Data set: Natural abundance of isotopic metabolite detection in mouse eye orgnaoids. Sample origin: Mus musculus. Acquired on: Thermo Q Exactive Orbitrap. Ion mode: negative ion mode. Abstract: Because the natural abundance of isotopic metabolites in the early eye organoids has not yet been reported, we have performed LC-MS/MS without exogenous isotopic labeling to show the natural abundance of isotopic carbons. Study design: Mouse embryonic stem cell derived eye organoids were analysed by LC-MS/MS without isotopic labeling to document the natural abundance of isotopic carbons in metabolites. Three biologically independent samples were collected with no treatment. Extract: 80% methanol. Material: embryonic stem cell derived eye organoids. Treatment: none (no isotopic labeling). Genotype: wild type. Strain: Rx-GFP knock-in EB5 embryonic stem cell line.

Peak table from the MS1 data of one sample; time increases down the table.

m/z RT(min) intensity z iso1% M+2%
142.0224 11.84 2.9e5 - - -
526.9875 11.84 2.6e5 - - -
455.0137 11.84 2.4e5 - - -
82.0033 11.84 2.4e5 - - -
733.0167 11.84 1.9e5 - - -
364.9791 11.84 1.7e5 - - -
526.0862 11.84 1.3e5 - - -
200.9726 11.84 1.2e5 - - -
168.0431 11.84 1.1e5 - - -
210.0384 11.84 1.0e5 - - -
747.9916 11.84 9.6e4 - - -
148.0798 11.84 9.2e4 - - -
136.0516 11.84 8.9e4 - - -
129.9316 11.84 7.6e4 - - -
222.6720 11.84 6.5e4 - - -
292.0024 11.84 5.5e4 - - -
446.9647 11.87 8.8e4 - - -
97.0274 11.87 7.4e4 - - -
673.9780 11.87 6.1e4 - - -
83.0253 11.87 5.5e4 - - -
141.0291 11.89 3.6e5 - - -
446.9811 11.89 1.2e5 - - -
694.0084 11.89 1.2e5 - - -
144.0455 11.89 9.3e4 - - -
68.0141 11.89 9.0e4 - - -
142.0507 11.92 1.4e5 - - -
895.0248 11.92 1.2e5 - - -
538.0183 11.92 8.5e4 - - -
140.9841 11.95 8.2e4 - - -
714.9598 11.95 7.9e4 - - -
265.0746 11.95 7.1e4 - - -
116.0757 11.97 1.4e5 - - -
304.9993 11.97 1.2e5 - - -
805.0335 11.97 1.2e5 - - -
776.5162 11.97 1.1e5 - - -
141.0427 11.97 1.0e5 - - -
676.9967 11.97 8.3e4 - - -
116.1050 11.97 7.2e4 - - -
685.9804 11.97 6.2e4 - - -
665.4875 11.97 6.1e4 - - -
